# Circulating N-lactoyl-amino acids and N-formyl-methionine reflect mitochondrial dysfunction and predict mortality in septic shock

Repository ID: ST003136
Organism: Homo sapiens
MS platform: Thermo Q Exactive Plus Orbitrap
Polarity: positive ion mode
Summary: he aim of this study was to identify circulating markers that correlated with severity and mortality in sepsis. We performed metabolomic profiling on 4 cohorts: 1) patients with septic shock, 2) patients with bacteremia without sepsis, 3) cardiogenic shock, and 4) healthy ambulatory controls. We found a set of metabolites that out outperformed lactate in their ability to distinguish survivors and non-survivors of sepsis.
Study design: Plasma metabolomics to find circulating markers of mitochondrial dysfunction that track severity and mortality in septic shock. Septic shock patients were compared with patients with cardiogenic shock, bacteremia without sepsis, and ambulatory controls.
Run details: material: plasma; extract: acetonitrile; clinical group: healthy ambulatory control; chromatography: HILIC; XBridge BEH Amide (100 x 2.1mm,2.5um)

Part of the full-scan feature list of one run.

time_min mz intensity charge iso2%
4.11 524.370 5.1e4 - -
4.11 133.097 4.8e4 - -
4.11 125.023 4.6e4 - -
4.11 329.005 4.5e4 - -
4.11 228.232 4.5e4 - -
4.11 288.087 4.0e4 - -
4.13 167.083 7.5e5 - -
4.13 190.086 7.4e5 1 -
4.13 595.348 5.4e5 1 -
4.13 93.070 3.0e5 - -
4.13 207.112 3.0e5 - -
4.13 129.066 2.3e5 - -
4.13 102.046 1.7e5 - -
4.13 436.121 1.6e5 - -
4.13 148.076 1.4e5 - -
4.13 79.054 1.3e5 - -
4.13 198.062 1.2e5 - -
4.13 385.219 1.2e5 - -
4.13 117.114 1.2e5 - -
4.13 174.055 1.1e5 - -
4.13 105.070 1.1e5 - -
4.13 760.582 1.1e5 1 -
4.13 786.598 1.1e5 1 -
4.13 191.085 9.0e4 - -
4.13 170.092 8.6e4 - -
4.13 116.082 5.9e4 - -
4.13 806.567 5.8e4 - -
4.13 104.062 5.8e4 - -
4.13 117.066 5.3e4 - -
4.13 150.055 5.0e4 - -
4.13 780.550 4.7e4 - -
4.13 131.081 4.2e4 - -
4.13 89.038 3.9e4 - -
4.13 122.071 3.5e4 - -
4.14 94.065 9.3e5 1 -
4.14 253.056 6.5e5 1 -
4.14 136.076 6.1e5 1 -
4.14 281.113 5.2e5 - -
4.14 578.337 4.7e5 1 -
4.14 247.048 3.3e5 - -
4.14 303.095 3.3e5 - -
4.14 192.105 2.8e5 - -
4.14 85.028 2.6e5 - -
4.14 261.094 2.5e5 - -
4.14 175.079 2.5e5 - -
4.14 397.111 2.1e5 - -
4.14 593.333 2.0e5 1 -
4.14 234.167 2.0e5 - -
4.14 477.213 1.6e5 1 -
4.14 175.119 1.5e5 - -
4.14 782.568 1.4e5 - -
4.14 163.086 1.4e5 - -
4.14 236.171 1.3e5 - -
4.14 385.142 1.2e5 - -
4.14 622.363 1.1e5 - -
4.14 270.094 1.1e5 - -
4.14 138.013 1.0e5 - -
4.14 275.123 8.6e4 - -
4.14 359.112 7.6e4 - -
4.14 206.045 6.8e4 - -
4.14 172.119 6.4e4 - -
4.14 85.076 3.4e4 - -
4.16 220.064 4.9e5 - -
4.16 130.050 2.4e5 - -
4.16 203.053 2.2e5 - -
4.16 120.044 2.1e5 - -
4.16 226.082 1.7e5 - -
4.16 296.149 1.6e5 - -
4.16 242.045 1.2e5 - -
4.16 226.024 1.1e5 - -
4.16 291.031 9.8e4 - -
4.16 646.416 9.4e4 - -
4.16 135.003 8.4e4 - -
4.16 173.081 8.2e4 - -
4.16 130.159 8.2e4 - -
4.16 479.127 7.3e4 - -
4.16 455.069 7.1e4 - -
4.16 408.179 6.9e4 - -
4.16 214.143 6.8e4 - -
4.16 333.078 6.7e4 - -
4.16 71.049 5.3e4 - -
4.16 651.369 4.9e4 - -
4.16 279.159 4.1e4 - -
4.18 256.118 5.5e5 1 -
4.18 154.061 2.2e5 - -
4.18 495.241 2.2e5 - -
4.18 268.009 1.9e5 - -
4.18 173.092 1.5e5 - -
4.18 223.020 1.4e5 - -
4.18 257.155 9.3e4 - -
4.18 263.110 6.6e4 - -
4.18 159.076 5.2e4 - -
4.18 93.021 5.1e4 - -
4.18 154.050 4.6e4 - -
4.18 315.993 3.8e4 - -
4.20 451.214 7.4e5 1 -
4.20 246.108 2.5e5 - -
4.20 429.232 2.1e5 - -
4.20 467.188 2.1e5 - -
4.20 133.060 1.4e5 - -
4.20 326.146 1.1e5 - -
4.20 221.096 9.5e4 - -
4.20 260.075 9.3e4 - -
4.20 361.165 7.1e4 - -
4.20 418.142 4.7e4 - -
4.20 138.066 4.5e4 - -
4.20 214.089 4.1e4 - -
4.20 351.158 3.7e4 - -
4.20 95.024 3.3e4 - -
4.22 385.206 6.2e5 1 -
4.22 423.162 4.5e5 1 -
4.22 132.096 3.9e5 - -
4.22 443.260 1.7e5 - -
4.22 103.039 1.3e5 - -
4.22 130.109 9.0e4 - -
4.22 361.139 7.5e4 - -
4.22 161.092 6.7e4 - -
4.22 428.229 5.9e4 - -
4.22 325.967 5.5e4 - -
4.24 379.136 7.5e5 1 -
4.24 399.233 3.7e5 - -
4.24 173.128 3.0e5 - -
4.24 188.092 2.2e5 - -
4.24 329.142 1.5e5 - -
4.24 301.118 1.4e5 - -
4.24 340.102 1.3e5 - -
4.24 362.084 8.5e4 - -
4.24 99.067 8.3e4 - -
4.24 384.203 7.0e4 - -
4.24 183.074 6.2e4 - -
4.24 154.084 5.6e4 - -
4.24 210.079 4.1e4 - -
4.26 428.249 5.1e5 - -
4.26 335.110 4.9e5 - -
4.26 472.275 3.1e5 - -
4.26 234.024 1.9e5 - -
4.26 291.983 8.9e4 - -
4.26 293.980 8.2e4 - -
4.26 170.081 7.7e4 - -
4.26 236.021 7.4e4 - -
4.26 103.050 6.3e4 - -
4.26 810.598 5.7e4 - -
4.26 75.031 5.3e4 - -
4.26 192.040 5.2e4 - -
4.26 447.212 5.1e4 - -
4.26 266.105 4.9e4 - -
4.26 808.582 4.7e4 - -
4.26 123.084 4.7e4 - -
4.26 126.066 4.5e4 - -
4.26 317.161 4.4e4 - -
4.26 127.075 3.7e4 - -
4.28 257.074 6.3e5 1 -
4.28 355.207 5.1e5 - -
4.28 176.029 5.0e5 - -
4.28 80.948 3.7e5 - -
4.28 273.048 2.5e5 - -
4.28 146.118 1.6e5 - -
4.28 181.046 1.4e5 - -
4.28 191.081 1.3e5 - -
4.28 340.177 1.1e5 - -
4.28 279.143 1.1e5 - -
4.28 90.055 1.0e5 - -
4.28 366.187 8.4e4 - -
4.28 251.149 8.3e4 - -
4.28 153.090 7.2e4 - -
4.28 184.064 6.9e4 - -
4.28 93.065 5.1e4 - -
4.28 101.035 4.9e4 - -
4.28 70.065 4.2e4 - -
4.28 142.061 3.6e4 - -
4.28 150.091 3.4e4 - -
4.30 384.222 5.1e5 - -
4.30 137.068 3.8e5 - -
4.30 192.102 1.6e5 - -
4.30 380.095 1.1e5 - -
4.30 121.028 9.0e4 - -
4.30 196.060 8.8e4 - -
4.30 217.068 8.8e4 - -
4.30 371.032 7.9e4 - -
4.30 286.114 7.6e4 - -
4.30 97.076 6.2e4 - -
4.30 224.095 3.7e4 - -
4.32 207.123 7.7e5 1 -
4.32 291.084 7.3e5 1 -
4.32 283.032 3.2e5 1 -
4.32 245.077 2.2e5 - -
4.32 223.108 1.8e5 - -
4.32 296.151 1.3e5 - -
4.32 121.086 8.1e4 - -
4.32 533.110 7.6e4 - -
4.32 240.084 6.7e4 - -
4.32 177.112 5.2e4 - -
4.32 210.112 5.0e4 - -
4.32 147.047 4.8e4 - -
4.32 155.045 3.9e4 - -
4.32 265.043 3.7e4 - -
4.34 235.117 8.6e5 1 -
4.34 142.086 7.6e5 1 -
4.34 124.087 6.3e5 - -
4.34 289.040 4.0e5 1 -
4.34 263.139 3.1e5 1 -
4.34 133.086 2.9e5 - -
4.34 473.063 2.5e5 - -
4.34 298.186 1.6e5 - -
4.34 89.060 1.6e5 - -
4.34 495.045 1.4e5 - -
4.34 131.070 1.0e5 - -
4.34 147.065 9.7e4 - -
4.34 284.170 9.5e4 - -
4.34 174.076 9.1e4 - -
4.34 209.056 7.6e4 - -
4.34 160.043 6.3e4 - -
4.34 174.112 6.1e4 - -
4.34 151.096 6.1e4 - -
4.34 305.014 5.7e4 - -
4.34 404.957 5.5e4 - -
4.34 295.154 5.4e4 - -
4.34 546.253 5.3e4 - -
4.34 553.004 5.0e4 - -
4.34 96.081 4.7e4 - -
4.34 195.121 4.6e4 - -
4.34 413.079 4.5e4 - -
4.34 586.358 4.5e4 - -
4.34 162.022 4.4e4 - -
4.34 287.100 3.5e4 - -
4.36 276.180 5.0e5 1 -
4.36 103.039 4.9e5 - -
4.36 258.074 1.5e5 - -
4.36 215.064 1.0e5 - -
4.36 434.999 8.6e4 - -
4.36 286.107 5.4e4 - -
4.36 266.066 4.0e4 - -
4.38 267.155 6.8e5 - -
4.38 159.113 5.6e5 1 -
4.38 246.108 4.7e5 1 -
4.38 247.058 4.5e5 - -
4.38 80.948 4.1e5 - -
4.38 87.044 3.7e5 - -
4.38 413.017 2.1e5 1 -
4.38 254.159 2.1e5 - -
4.38 103.075 1.3e5 - -
4.38 240.144 1.1e5 - -
4.38 253.066 9.1e4 - -
4.38 135.044 7.1e4 - -
4.38 107.070 6.8e4 - -
4.38 346.908 5.4e4 - -
4.38 492.958 4.7e4 - -
4.38 268.090 4.4e4 - -
4.38 381.105 4.3e4 - -
4.38 244.968 3.9e4 - -
4.38 124.076 3.3e4 - -
4.40 340.196 8.8e5 1 -
4.40 100.076 3.1e5 - -
4.40 165.013 2.5e5 - -
4.40 228.994 2.0e5 - -
4.40 344.911 9.4e4 - -
4.40 277.089 8.0e4 - -
4.40 207.024 4.3e4 - -
4.40 223.169 4.2e4 - -
4.42 221.092 8.4e5 - -
4.42 171.113 3.4e5 1 -
4.42 243.074 2.6e5 - -
4.42 158.081 1.6e5 - -
4.42 430.066 1.3e5 - -
4.42 265.056 7.2e4 - -
4.42 237.087 6.0e4 - -
4.42 382.071 5.6e4 - -
4.42 348.238 5.2e4 - -
4.42 188.128 5.1e4 - -
4.42 466.137 4.6e4 - -
4.42 440.029 4.1e4 - -
4.42 632.400 4.1e4 - -
4.42 259.048 3.6e4 - -
4.44 176.066 9.2e5 - -
4.44 80.948 4.4e5 - -
4.44 199.063 3.5e5 - -
4.44 221.045 3.3e5 - -
4.44 234.024 1.6e5 - -
4.44 222.121 1.2e5 - -
4.44 156.065 1.0e5 - -
4.44 174.050 9.2e4 - -
4.44 115.075 6.1e4 - -
4.44 329.142 5.5e4 - -
4.44 98.096 5.5e4 - -
4.44 82.065 5.1e4 - -
4.44 291.983 4.8e4 - -
4.44 197.078 4.1e4 - -
4.46 102.091 4.5e5 1 -
4.46 172.097 1.8e5 - -
4.46 152.068 1.3e5 - -
4.46 131.084 6.1e4 - -
4.46 215.103 5.6e4 - -
4.46 192.061 5.2e4 - -
4.46 186.112 4.7e4 - -
4.46 324.080 4.3e4 - -
4.46 297.106 4.3e4 - -
4.46 784.581 3.4e4 - -
4.49 88.076 5.7e5 1 -
4.49 206.040 3.3e5 - -
4.49 162.112 2.0e5 - -
4.49 138.055 1.9e5 1 -
4.49 353.191 9.3e4 - -
4.49 120.066 8.4e4 - -
4.49 126.055 7.9e4 - -
4.49 89.035 5.0e4 - -
4.49 330.060 3.8e4 - -
4.51 204.087 5.2e5 1 -
4.51 129.102 3.1e5 1 -
4.51 192.123 2.7e5 - -
4.51 162.076 2.3e5 - -
4.51 296.170 2.2e5 - -
4.51 186.076 1.8e5 - -
4.51 184.058 1.8e5 - -
4.51 191.081 1.1e5 - -
4.51 192.102 1.0e5 - -
4.51 160.097 9.2e4 - -
4.51 151.084 5.3e4 - -
4.51 279.031 5.2e4 - -
4.51 302.038 4.3e4 - -
4.51 213.063 4.1e4 - -
4.53 260.053 5.5e5 1 7
4.53 132.066 5.5e5 - -
4.53 102.055 4.8e5 - -
4.53 103.039 3.7e5 - -
4.53 119.070 3.6e5 - -
4.53 147.065 2.4e5 - -
4.53 129.066 2.3e5 - -
4.53 203.031 2.3e5 - -
4.53 128.071 2.0e5 - -
4.53 147.022 1.3e5 - -
4.53 121.040 1.2e5 - -
4.53 230.139 1.1e5 - -
4.53 188.049 9.8e4 - -
4.53 96.922 9.6e4 - -
4.53 363.029 8.5e4 - -
4.53 209.040 7.6e4 - -
4.53 73.076 6.9e4 - -
4.53 341.048 6.5e4 - -
4.53 321.078 6.0e4 - -
4.53 283.045 5.5e4 - -
4.53 89.071 4.9e4 - -
4.53 185.128 3.5e4 - -
4.55 114.055 8.8e5 1 -
4.55 122.081 7.5e5 - -
4.55 204.044 6.4e5 - -
4.55 262.038 4.5e5 - -
4.55 162.014 4.1e5 - -
4.55 85.028 3.4e5 - -
4.55 154.047 2.3e5 - -
4.55 144.066 1.8e5 - -
4.55 359.124 1.7e5 - -
4.55 217.118 1.7e5 - -
4.55 151.058 1.4e5 - -
4.55 243.139 1.3e5 - -
4.55 239.100 9.2e4 - -
4.55 430.161 8.6e4 - -
4.55 72.044 8.5e4 - -
4.55 190.107 7.9e4 - -
4.55 159.065 7.5e4 - -
4.55 151.055 6.8e4 - -
4.55 253.977 6.2e4 - -
4.55 283.140 5.0e4 - -
4.55 326.196 4.8e4 - -
4.55 189.123 4.5e4 - -
4.55 170.118 4.3e4 - -
4.55 386.124 4.1e4 - -
4.55 321.976 4.1e4 - -
4.55 288.087 4.0e4 - -
4.55 234.087 3.7e4 - -
4.55 101.017 3.7e4 - -
4.55 252.108 3.4e4 - -
4.57 194.022 7.6e5 1 5
4.57 246.095 6.5e5 - -
4.57 228.117 5.5e5 - -
4.57 222.097 3.5e5 - -
4.57 148.043 3.4e5 - -
4.57 200.128 2.8e5 - -
4.57 306.001 2.3e5 - -
4.57 224.113 2.1e5 - -
4.57 263.053 2.0e5 - -
4.57 75.055 1.8e5 - -
4.57 102.037 1.8e5 - -
4.57 87.026 1.8e5 - -
4.57 251.981 1.7e5 - -
4.57 302.196 1.3e5 - -
4.57 220.151 1.1e5 - -
4.57 284.020 9.6e4 - -
4.57 433.071 7.9e4 - -
4.57 157.061 7.7e4 - -
4.57 209.996 5.7e4 - -
4.57 365.055 5.1e4 - -
4.57 219.136 4.9e4 - -
4.57 147.076 4.1e4 - -
4.57 88.022 3.6e4 - -
4.57 267.955 3.6e4 - -
4.57 501.198 3.5e4 - -
4.57 289.071 3.3e4 - -
4.59 424.079 1.1e5 - -
4.59 196.985 1.0e5 - -
4.59 262.069 9.0e4 - -
